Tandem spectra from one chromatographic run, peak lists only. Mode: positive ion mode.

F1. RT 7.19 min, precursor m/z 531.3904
<pre>
134.9945 / 0.084;
223.0997 / 0.070;
249.1264 / 0.087;
277.2177 / 0.071;
278.9601 / 0.088;
291.2008 / 0.082;
311.1754 / 0.087;
320.9082 / 0.096;
335.1997 / 0.087;
337.2433 / 0.070;
384.8185 / 0.077;
404.2182 / 0.079;
409.2996 / 0.068;
418.2869 / 0.087;
428.3103 / 0.074;
452.7990 / 0.131;
462.8956 / 0.092;
469.0690 / 0.081;
473.4368 / 0.098;
480.9841 / 0.087;
528.5637 / 0.070;
531.3890 / 1.000
</pre>

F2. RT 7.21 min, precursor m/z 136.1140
<pre>
92.0565 / 0.272;
93.0559 / 0.218;
106.0666 / 0.485;
107.0870 / 0.238;
115.9651 / 0.099;
116.9337 / 0.193;
117.0564 / 0.327;
120.0845 / 0.173;
120.9402 / 0.312;
121.0909 / 1.000;
123.0703 / 0.173;
133.9836 / 0.332;
134.0988 / 0.262;
136.1160 / 0.203
</pre>

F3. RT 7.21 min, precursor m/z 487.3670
<pre>
138.0664 / 0.073;
171.0342 / 0.124;
185.0041 / 0.122;
209.0766 / 0.101;
276.8832 / 0.087;
285.8799 / 0.122;
297.1778 / 0.073;
308.8626 / 0.101;
330.9176 / 0.087;
336.8742 / 0.091;
337.8210 / 0.110;
352.8839 / 0.103;
357.3091 / 0.108;
367.1380 / 0.168;
367.8362 / 0.081;
389.0072 / 0.099;
413.0163 / 0.140;
420.2021 / 0.079;
430.8636 / 0.126;
437.2197 / 0.095;
464.3611 / 0.089;
487.3659 / 1.000
</pre>

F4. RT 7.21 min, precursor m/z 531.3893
<pre>
265.1837 / 0.248;
277.2078 / 0.267;
283.1138 / 0.307;
349.2407 / 0.233;
364.8270 / 0.297;
386.8161 / 0.248;
394.1663 / 0.252;
394.7394 / 0.287;
401.1830 / 0.243;
434.8510 / 0.257;
436.2216 / 0.252;
446.1536 / 0.243;
468.3600 / 0.262;
469.3794 / 0.238;
471.2785 / 0.307;
477.8510 / 0.282;
494.4150 / 0.287;
507.1342 / 0.243;
508.3675 / 0.257;
509.8179 / 0.257;
529.3647 / 0.272;
531.3910 / 1.000
</pre>

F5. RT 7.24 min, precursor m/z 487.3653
<pre>
136.1230 / 0.222;
140.1460 / 0.202;
197.1259 / 0.258;
212.9185 / 0.302;
222.9363 / 0.198;
285.8933 / 0.202;
288.9197 / 0.179;
294.8939 / 0.218;
312.8416 / 0.290;
324.8669 / 0.194;
330.9284 / 0.329;
352.8225 / 0.226;
357.8737 / 0.234;
364.8574 / 0.194;
368.9019 / 0.214;
409.8462 / 0.187;
414.8627 / 0.226;
419.1869 / 0.182;
425.2104 / 0.194;
437.1906 / 0.179;
484.3551 / 0.222;
487.3693 / 1.000
</pre>

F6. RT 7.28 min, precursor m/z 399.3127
<pre>
98.9560 / 0.123;
161.0973 / 0.120;
194.9341 / 0.146;
232.9291 / 0.169;
265.0023 / 0.129;
272.8808 / 0.123;
281.1783 / 0.143;
284.8511 / 0.135;
304.7353 / 0.140;
308.9186 / 0.183;
316.8568 / 0.138;
326.8860 / 0.189;
329.9119 / 0.181;
331.1674 / 0.138;
336.9546 / 0.158;
341.2608 / 0.123;
350.0222 / 0.126;
357.2527 / 0.120;
357.8849 / 0.143;
358.3595 / 0.178;
397.3542 / 0.120;
399.3140 / 1.000
</pre>

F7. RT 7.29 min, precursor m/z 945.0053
<pre>
137.0067 / 0.252;
252.2080 / 0.324;
510.0695 / 0.333;
534.8783 / 0.297;
578.2864 / 0.351;
603.3134 / 0.333;
608.8008 / 0.270;
629.3199 / 0.270;
764.6475 / 0.405;
778.5063 / 0.315;
801.7325 / 0.360;
803.7061 / 0.333;
826.7988 / 0.459;
832.6288 / 0.270;
834.6055 / 0.342;
839.5804 / 0.486;
850.7933 / 0.360;
878.6197 / 0.279;
886.6371 / 0.360;
895.2208 / 0.270;
909.1128 / 0.333;
945.0161 / 1.000
</pre>

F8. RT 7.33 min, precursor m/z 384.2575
<pre>
123.0504 / 0.280;
135.0457 / 1.000;
136.0483 / 0.280;
161.0618 / 0.223;
187.0752 / 0.242;
202.9042 / 0.256;
224.1146 / 0.223;
235.1334 / 0.280;
237.1120 / 0.223;
263.1072 / 0.332;
272.0037 / 0.218;
272.8907 / 0.294;
283.1909 / 0.228;
285.0829 / 0.223;
289.8982 / 0.308;
296.8691 / 0.218;
299.9185 / 0.218;
307.2244 / 0.223;
337.3895 / 0.294;
338.3772 / 0.289;
344.8474 / 0.223;
348.8689 / 0.261
</pre>

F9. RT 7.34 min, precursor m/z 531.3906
<pre>
141.1468 / 0.724;
235.1303 / 0.631;
281.1683 / 0.684;
293.1739 / 0.618;
300.9050 / 0.645;
309.8708 / 0.777;
310.8244 / 0.724;
311.1929 / 0.842;
318.8757 / 0.631;
342.8435 / 0.724;
350.0818 / 0.750;
402.3877 / 1.000;
418.1851 / 0.618;
436.3338 / 0.631;
439.0610 / 0.724;
442.8557 / 0.750;
447.1589 / 0.631;
448.3254 / 0.684;
461.8754 / 0.842;
480.2816 / 0.724;
509.1934 / 0.618;
529.4105 / 0.987
</pre>

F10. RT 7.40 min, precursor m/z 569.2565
<pre>
181.0810 / 0.351;
197.0840 / 0.281;
226.9539 / 0.297;
302.2148 / 0.286;
313.1339 / 0.400;
350.8866 / 0.313;
388.1833 / 0.286;
407.7952 / 0.276;
426.8412 / 0.579;
430.8306 / 0.254;
444.8640 / 0.281;
448.5319 / 0.351;
454.8510 / 0.308;
463.3281 / 0.254;
471.7884 / 0.297;
490.7710 / 0.319;
520.8367 / 0.249;
521.3228 / 0.265;
526.2510 / 0.276;
533.2593 / 0.276;
567.3313 / 0.281;
569.2571 / 1.000
</pre>

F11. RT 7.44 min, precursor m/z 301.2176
<pre>
116.9337 / 0.444;
132.0921 / 0.476;
149.0596 / 0.381;
159.0979 / 0.444;
176.9644 / 0.389;
181.8988 / 0.365;
186.9201 / 0.381;
194.0476 / 0.365;
194.9125 / 0.635;
196.9024 / 0.373;
198.9168 / 0.421;
205.0701 / 0.397;
212.2395 / 0.341;
212.9229 / 0.325;
218.9280 / 0.397;
230.9439 / 0.476;
234.9320 / 0.405;
236.9548 / 0.349;
248.9420 / 1.000;
285.1770 / 0.405;
298.1461 / 0.405;
299.1159 / 0.397
</pre>

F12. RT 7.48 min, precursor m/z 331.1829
<pre>
101.9520 / 0.288;
158.9272 / 0.228;
187.0718 / 0.240;
191.0678 / 0.300;
201.0798 / 0.224;
219.1018 / 0.252;
221.1747 / 0.236;
234.1670 / 0.256;
251.1966 / 0.272;
252.9101 / 0.224;
265.1384 / 0.232;
267.1666 / 0.456;
268.1574 / 0.360;
281.9029 / 0.308;
285.1757 / 1.000;
286.1851 / 0.428;
288.9231 / 0.236;
303.1891 / 0.788;
305.1906 / 0.224;
313.2184 / 0.244;
317.1780 / 0.256;
320.9652 / 0.296
</pre>

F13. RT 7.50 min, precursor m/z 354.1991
<pre>
97.0489 / 0.137;
112.0637 / 0.140;
119.0197 / 0.162;
125.1344 / 0.157;
128.9861 / 0.157;
135.1217 / 0.213;
139.0104 / 0.142;
187.0725 / 0.140;
202.0885 / 0.157;
207.0986 / 0.162;
223.0938 / 0.137;
240.9211 / 0.130;
254.8730 / 0.132;
258.8761 / 0.137;
267.1641 / 0.645;
268.1665 / 0.210;
285.1770 / 0.895;
286.1796 / 0.147;
295.0340 / 0.152;
303.1497 / 0.140;
303.1867 / 1.000;
314.9961 / 0.172
</pre>

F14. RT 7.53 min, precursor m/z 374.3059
<pre>
107.0870 / 0.397;
146.1004 / 0.471;
180.9552 / 0.537;
220.8936 / 0.537;
250.8728 / 0.430;
258.8834 / 0.421;
263.9342 / 0.405;
276.8914 / 0.851;
278.8704 / 0.479;
278.8970 / 0.430;
292.9048 / 0.405;
295.9132 / 0.496;
305.2323 / 0.529;
306.2136 / 0.455;
308.8976 / 0.562;
312.9093 / 1.000;
313.9197 / 0.793;
319.2098 / 0.529;
330.9299 / 0.562;
351.8826 / 0.446;
355.8735 / 0.446;
374.3057 / 0.777
</pre>

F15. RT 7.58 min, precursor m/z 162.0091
<pre>
101.9520 / 0.335;
104.0180 / 0.245;
116.9315 / 0.145;
119.0588 / 0.040;
119.9595 / 0.235;
120.0820 / 0.315;
120.9446 / 0.250;
122.9467 / 0.275;
129.0720 / 0.350;
131.0603 / 0.220;
133.0752 / 0.195;
133.9813 / 0.360;
134.0973 / 1.000;
134.9426 / 0.255;
135.1038 / 0.445;
145.0726 / 0.220;
146.0836 / 0.350;
146.9725 / 0.200;
148.1184 / 0.205;
149.1180 / 0.090
</pre>

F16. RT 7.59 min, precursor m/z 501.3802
<pre>
140.1507 / 0.151;
177.0385 / 0.167;
255.2131 / 0.133;
257.1658 / 0.120;
284.8813 / 0.122;
293.9172 / 0.146;
300.9775 / 0.135;
318.8473 / 0.120;
322.9042 / 0.143;
323.2190 / 0.122;
336.9034 / 0.151;
343.1863 / 0.148;
354.8493 / 0.120;
374.8621 / 0.151;
395.8909 / 0.240;
416.8432 / 0.214;
422.8376 / 0.128;
430.8677 / 0.154;
454.8213 / 0.159;
457.3246 / 0.138;
497.0693 / 0.130;
501.3751 / 1.000
</pre>

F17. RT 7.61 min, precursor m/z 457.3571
<pre>
95.0865 / 0.692;
107.0829 / 0.659;
122.1052 / 0.604;
135.1171 / 0.692;
189.1634 / 0.572;
191.1806 / 0.495;
192.1835 / 0.637;
210.9715 / 0.626;
213.0550 / 0.626;
220.9321 / 0.550;
229.0665 / 0.582;
233.0598 / 0.626;
238.0538 / 0.670;
242.9199 / 1.000;
259.1707 / 0.703;
270.9904 / 0.615;
318.8650 / 0.593;
323.2798 / 0.506;
338.1942 / 0.791;
404.2942 / 0.593;
411.3032 / 0.648;
418.1241 / 0.659
</pre>

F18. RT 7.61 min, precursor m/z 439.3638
<pre>
109.1020 / 0.588;
123.1181 / 0.651;
126.0689 / 0.227;
133.1028 / 0.263;
135.1231 / 0.482;
137.0580 / 0.239;
159.1180 / 0.231;
161.1301 / 0.235;
175.0791 / 0.251;
175.1502 / 0.274;
189.1674 / 0.502;
201.1671 / 0.306;
203.1787 / 1.000;
205.1990 / 0.776;
207.1874 / 0.298;
217.1998 / 0.239;
223.0968 / 0.243;
229.2008 / 0.388;
256.9424 / 0.239;
261.1899 / 0.231;
323.2798 / 0.267;
437.2392 / 0.353
</pre>

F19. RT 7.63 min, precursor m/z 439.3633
<pre>
109.1004 / 0.195;
119.0883 / 0.345;
121.1022 / 0.281;
122.1140 / 0.190;
137.1330 / 0.273;
147.1177 / 0.184;
149.1347 / 0.652;
163.1564 / 0.187;
177.1642 / 0.408;
178.1737 / 0.241;
179.1793 / 0.184;
189.1675 / 0.776;
191.1790 / 0.376;
203.1794 / 1.000;
206.1945 / 0.293;
215.1791 / 0.273;
231.1738 / 0.216;
261.1888 / 0.204;
269.9234 / 0.181;
284.2468 / 0.187;
303.2155 / 0.213;
311.1859 / 0.198
</pre>

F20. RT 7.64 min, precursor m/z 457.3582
<pre>
109.1013 / 0.134;
145.0990 / 0.105;
159.1180 / 0.096;
162.9465 / 0.121;
177.0570 / 0.111;
178.1073 / 0.132;
189.1640 / 0.111;
203.1849 / 0.100;
233.1904 / 0.096;
248.0438 / 0.107;
313.2072 / 0.291;
320.9010 / 0.098;
331.2159 / 0.113;
343.2010 / 0.132;
343.3264 / 0.109;
350.8642 / 0.113;
363.8469 / 0.134;
364.8612 / 0.115;
376.8221 / 0.102;
387.2037 / 0.136;
412.3856 / 0.144;
457.3548 / 1.000
</pre>

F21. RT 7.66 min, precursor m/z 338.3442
<pre>
97.0626 / 0.481;
106.0782 / 0.629;
107.0850 / 0.528;
124.9541 / 0.472;
185.0474 / 0.519;
197.1510 / 0.574;
208.0304 / 0.574;
215.1050 / 0.621;
216.9273 / 0.546;
226.1960 / 0.463;
227.1218 / 0.500;
240.0970 / 0.602;
258.1145 / 0.491;
258.8940 / 0.722;
274.9011 / 1.000;
285.8563 / 0.537;
290.8987 / 0.537;
291.2042 / 0.621;
293.1866 / 0.519;
294.9349 / 0.519;
306.9140 / 0.722;
308.9256 / 0.546
</pre>

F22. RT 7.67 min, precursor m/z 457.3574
<pre>
149.1301 / 0.301;
181.0168 / 0.336;
196.0321 / 0.336;
209.0795 / 0.384;
218.0338 / 0.349;
240.0384 / 0.336;
270.0804 / 0.445;
283.8778 / 0.356;
295.1979 / 1.000;
296.2111 / 0.445;
299.9047 / 0.349;
305.1941 / 0.336;
313.2078 / 0.712;
313.2818 / 0.377;
319.8787 / 0.418;
322.8720 / 0.445;
331.2178 / 0.582;
365.8578 / 0.418;
389.2114 / 0.479;
394.3125 / 0.493;
434.8925 / 0.308;
457.3584 / 0.452
</pre>

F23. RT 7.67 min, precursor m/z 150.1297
<pre>
91.0561 / 0.025;
93.0732 / 0.021;
103.0539 / 0.036;
106.0656 / 0.062;
107.0724 / 0.026;
108.0813 / 0.024;
117.0720 / 0.026;
120.0820 / 0.172;
121.0854 / 0.020;
122.0984 / 0.021;
134.0979 / 0.422;
135.1057 / 1.000;
136.1076 / 0.108;
148.1102 / 0.021;
150.1290 / 0.145
</pre>

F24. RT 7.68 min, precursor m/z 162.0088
<pre>
96.9979 / 0.365;
103.0582 / 0.378;
108.0758 / 0.295;
114.9195 / 0.327;
114.9558 / 0.378;
119.0175 / 0.179;
120.0798 / 0.308;
122.9489 / 0.327;
134.1013 / 0.321;
134.9483 / 0.461;
135.0801 / 0.282;
135.1055 / 1.000;
140.9628 / 0.346;
142.9780 / 0.494;
145.0758 / 0.519;
146.0858 / 0.282;
147.0546 / 0.359;
147.0908 / 0.282;
149.1180 / 0.346
</pre>

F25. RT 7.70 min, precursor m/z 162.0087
<pre>
104.9579 / 0.256;
106.8544 / 0.119;
116.0016 / 0.352;
118.9329 / 0.267;
120.0271 / 0.318;
120.0806 / 0.335;
132.0578 / 0.114;
133.9788 / 0.415;
134.0994 / 0.744;
135.1078 / 1.000;
136.0347 / 0.136;
145.0750 / 0.352;
146.0884 / 0.568;
149.1201 / 0.364;
156.9813 / 0.432;
158.9674 / 0.347
</pre>

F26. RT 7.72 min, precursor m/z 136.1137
<pre>
93.0559 / 0.280;
99.0015 / 0.253;
106.0651 / 0.559;
106.9635 / 0.296;
107.0664 / 0.231;
107.0808 / 0.134;
116.9315 / 0.167;
118.0944 / 0.285;
120.0833 / 0.618;
121.0888 / 1.000;
122.0920 / 0.151;
134.0988 / 0.301;
136.1140 / 0.543
</pre>

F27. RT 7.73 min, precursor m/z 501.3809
<pre>
166.9389 / 0.157;
181.0195 / 0.157;
220.9291 / 0.139;
236.9496 / 0.163;
237.0752 / 0.130;
258.9209 / 0.175;
263.0233 / 0.133;
267.1351 / 0.120;
280.9314 / 0.148;
301.1467 / 0.151;
321.2327 / 0.175;
356.8729 / 0.184;
378.8104 / 0.160;
390.8828 / 0.238;
394.8400 / 0.160;
397.8455 / 0.148;
414.8424 / 0.145;
417.8352 / 0.229;
445.0320 / 0.142;
499.2369 / 0.223;
499.3970 / 0.130;
501.3808 / 1.000
</pre>

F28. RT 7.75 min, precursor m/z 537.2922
<pre>
164.0069 / 0.078;
265.2745 / 0.084;
321.2327 / 0.069;
355.0143 / 0.087;
369.1963 / 0.072;
407.4014 / 0.066;
415.4385 / 0.077;
424.7714 / 0.087;
435.2661 / 0.072;
437.2716 / 0.077;
459.1779 / 0.076;
463.2584 / 0.076;
464.8287 / 0.085;
479.2964 / 0.066;
497.2939 / 0.118;
508.2496 / 0.107;
509.2975 / 0.327;
510.3089 / 0.152;
522.0682 / 0.089;
522.2593 / 0.138;
534.3077 / 0.070;
537.2906 / 1.000
</pre>

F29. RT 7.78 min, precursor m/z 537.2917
<pre>
257.1626 / 0.185;
286.3208 / 0.172;
301.2538 / 0.176;
308.8731 / 0.189;
310.7472 / 0.245;
330.0854 / 0.209;
332.9081 / 0.195;
336.8779 / 0.238;
350.2307 / 0.159;
354.8844 / 0.189;
355.8735 / 0.149;
418.8162 / 0.149;
420.8142 / 0.159;
424.9026 / 0.199;
449.2360 / 0.358;
497.2937 / 0.195;
502.3099 / 0.159;
508.2104 / 0.242;
509.3080 / 0.152;
509.3204 / 0.209;
510.2979 / 0.209;
537.2894 / 1.000
</pre>

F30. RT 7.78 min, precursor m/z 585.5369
<pre>
109.1024 / 0.270;
226.9449 / 0.308;
247.0825 / 0.232;
275.1506 / 0.265;
290.1083 / 0.204;
302.1461 / 0.190;
302.8968 / 0.199;
304.2622 / 1.000;
304.3081 / 0.228;
305.2645 / 0.261;
305.9142 / 0.194;
307.2628 / 0.208;
318.9112 / 0.228;
337.2396 / 0.208;
361.2058 / 0.232;
407.8394 / 0.190;
475.1922 / 0.237;
477.9771 / 0.180;
480.8357 / 0.270;
519.2754 / 0.228;
525.2927 / 0.194;
547.1310 / 0.204
</pre>
